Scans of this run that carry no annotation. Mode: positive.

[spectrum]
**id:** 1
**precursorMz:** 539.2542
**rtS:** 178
m/z	height
539.261	100.00
159.082	19.07
522.413	17.58
483.178	16.22
175.012	14.82
483.203	11.88
504.436	9.67
231.074	8.42
253.122	5.87
131.082	5.28

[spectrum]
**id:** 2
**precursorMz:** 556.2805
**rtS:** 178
m/z	height
373.099	100.00
357.064	57.71
539.256	56.35
371.102	31.45
355.067	26.44
372.104	24.29
356.071	18.91
223.065	16.66
268.995	16.08
539.150	15.78

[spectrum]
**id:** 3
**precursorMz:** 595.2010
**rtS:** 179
m/z	height
595.204	100.00
59.061	13.32
317.119	8.93
560.467	7.18
559.471	5.13
577.497	3.12
405.359	2.62
560.487	2.05
406.379	1.75
578.480	1.56

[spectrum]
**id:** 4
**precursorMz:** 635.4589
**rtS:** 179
m/z	height
635.458	100.00
553.263	10.03
355.222	8.32
575.091	4.38
532.304	2.81
355.202	2.29
59.063	2.11
97.077	1.20
337.217	0.56

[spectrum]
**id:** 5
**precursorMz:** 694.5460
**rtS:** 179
m/z	height
579.532	100.00
694.537	49.12
634.445	7.99
407.247	6.40
579.581	6.11
184.070	3.16

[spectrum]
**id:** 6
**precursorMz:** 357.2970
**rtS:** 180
m/z	height
268.994	100.00
340.317	86.58
357.292	70.94
339.292	38.90
339.304	25.92
265.250	22.92
339.264	17.28
338.978	17.28
74.049	16.15
283.258	15.79

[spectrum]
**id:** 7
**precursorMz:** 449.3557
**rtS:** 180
m/z	height
59.064	100.00
368.335	27.80
403.358	21.82
88.114	13.60

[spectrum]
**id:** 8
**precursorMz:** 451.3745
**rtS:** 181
m/z	height
451.368	100.00
434.151	51.03
59.066	27.37
415.357	27.22
434.369	13.92
419.353	13.67
173.128	2.93

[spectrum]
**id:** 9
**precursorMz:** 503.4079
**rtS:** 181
m/z	height
503.409	100.00
486.315	12.87
281.053	10.59
292.228	6.65
118.084	3.17
147.063	2.36
59.058	2.24
485.385	2.14
88.113	0.91

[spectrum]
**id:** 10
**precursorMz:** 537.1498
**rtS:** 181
m/z	height
371.102	100.00
223.067	47.34
281.050	36.79
355.069	33.69
266.998	15.94
297.090	12.61
519.140	11.11
355.090	9.19
269.136	5.33
267.010	5.31

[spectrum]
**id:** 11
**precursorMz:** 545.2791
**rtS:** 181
m/z	height
435.166	100.00
545.276	52.44
229.003	29.57
183.040	11.05
379.099	5.55
165.027	4.93
433.784	4.66
379.117	4.35

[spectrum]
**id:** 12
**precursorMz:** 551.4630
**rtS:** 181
m/z	height
534.276	100.00
551.468	82.91
533.457	75.68
497.432	61.04
355.079	32.37
533.483	30.86
515.448	28.88
515.421	21.67
356.080	18.01
59.062	14.67

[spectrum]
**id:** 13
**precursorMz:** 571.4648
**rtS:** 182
m/z	height
378.337	100.00
511.310	91.29
562.930	69.68
293.214	62.87
377.335	57.05
413.264	52.23
511.191	41.49
301.138	40.33
536.486	34.01
536.461	25.50

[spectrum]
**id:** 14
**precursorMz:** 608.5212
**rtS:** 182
m/z	height
591.349	100.00
591.449	88.31
313.143	75.16
608.530	69.32
567.253	63.65
573.487	54.14
309.300	34.95
205.086	31.41
573.448	24.62
88.117	19.93

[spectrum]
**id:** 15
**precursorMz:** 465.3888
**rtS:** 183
m/z	height
465.392	100.00
433.369	4.45
405.252	4.31
293.197	2.75
301.132	1.86

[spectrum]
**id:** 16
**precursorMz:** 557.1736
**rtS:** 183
m/z	height
374.098	100.00
358.069	63.92
372.101	61.67
371.102	42.48
373.104	36.38
557.174	32.37
357.061	22.94
224.063	21.63
357.076	21.53
373.087	18.82

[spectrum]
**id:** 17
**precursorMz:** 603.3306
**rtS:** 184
m/z	height
603.334	100.00
435.167	22.94
323.266	9.89
543.369	6.41
323.273	4.94
585.179	4.43
59.059	0.70
59.066	0.70

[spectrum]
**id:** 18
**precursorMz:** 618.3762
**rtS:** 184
m/z	height
618.378	100.00
88.112	17.52
339.245	7.22
338.234	3.60
337.231	3.60
338.251	2.40
531.267	1.51

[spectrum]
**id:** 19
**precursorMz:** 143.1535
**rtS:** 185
m/z	height
143.154	100.00
59.064	15.61
101.109	12.04
84.083	6.43
102.092	5.77
60.048	3.62
125.106	1.74

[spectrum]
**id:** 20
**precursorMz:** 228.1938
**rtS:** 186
m/z	height
228.196	100.00
175.157	15.21
95.085	14.40
149.055	14.03
193.165	13.31
193.155	7.98
137.096	4.48
81.080	3.45

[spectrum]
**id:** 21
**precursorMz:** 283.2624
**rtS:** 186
m/z	height
283.259	100.00
171.024	57.57
265.244	35.84
114.964	35.40
102.971	31.27
109.107	27.59
198.157	24.78
135.114	23.02
265.257	21.51
247.257	20.76

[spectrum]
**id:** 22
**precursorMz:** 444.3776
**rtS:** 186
m/z	height
444.381	100.00
59.062	34.11
310.212	26.32
409.371	22.68
427.349	22.07
395.362	14.86
395.310	8.49
384.245	6.28
363.327	6.11
409.332	4.32

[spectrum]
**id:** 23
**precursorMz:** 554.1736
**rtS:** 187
m/z	height
371.103	100.00
355.071	53.56
554.167	29.88
281.053	21.67
223.065	19.46
267.004	12.87
537.160	12.01
207.030	10.47
519.136	8.67
265.018	5.31

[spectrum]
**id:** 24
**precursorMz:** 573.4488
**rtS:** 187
m/z	height
573.447	100.00
556.303	7.59
161.131	6.09
555.433	4.74
538.432	4.67
520.475	3.67
473.351	3.50
263.134	3.26
279.161	3.03
119.087	2.85

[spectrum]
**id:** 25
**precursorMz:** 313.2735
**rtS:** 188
m/z	height
149.024	100.00
91.056	79.98
313.275	49.58
205.085	35.72
239.069	8.30
205.108	7.09
121.031	5.91
84.086	5.30
71.054	5.22
170.115	4.31

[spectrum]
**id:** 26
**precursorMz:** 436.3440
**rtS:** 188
m/z	height
419.332	100.00
377.131	37.77
391.290	22.45
383.338	11.11
401.322	8.53
149.028	6.81
167.033	6.29
279.159	4.74
261.043	4.58

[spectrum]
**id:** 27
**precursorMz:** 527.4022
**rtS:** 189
m/z	height
527.403	100.00
465.249	50.20
467.257	28.49
59.062	6.56
491.440	3.44

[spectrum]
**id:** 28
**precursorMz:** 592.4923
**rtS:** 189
m/z	height
575.460	100.00
557.454	78.52
539.439	28.03
592.492	26.98
279.227	25.44
575.489	15.26
403.347	8.40
265.212	6.20
575.308	5.47
475.387	4.98

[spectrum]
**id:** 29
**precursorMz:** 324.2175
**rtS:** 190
m/z	height
149.024	100.00
279.155	96.48
205.080	51.05
113.060	12.63
97.067	8.78
289.160	7.58

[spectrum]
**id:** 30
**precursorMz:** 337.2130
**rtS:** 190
m/z	height
59.063	100.00
279.096	7.42
59.085	3.98
279.082	3.25
254.162	3.10

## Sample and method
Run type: pooled QC
Method: positive mode QTOF
Study: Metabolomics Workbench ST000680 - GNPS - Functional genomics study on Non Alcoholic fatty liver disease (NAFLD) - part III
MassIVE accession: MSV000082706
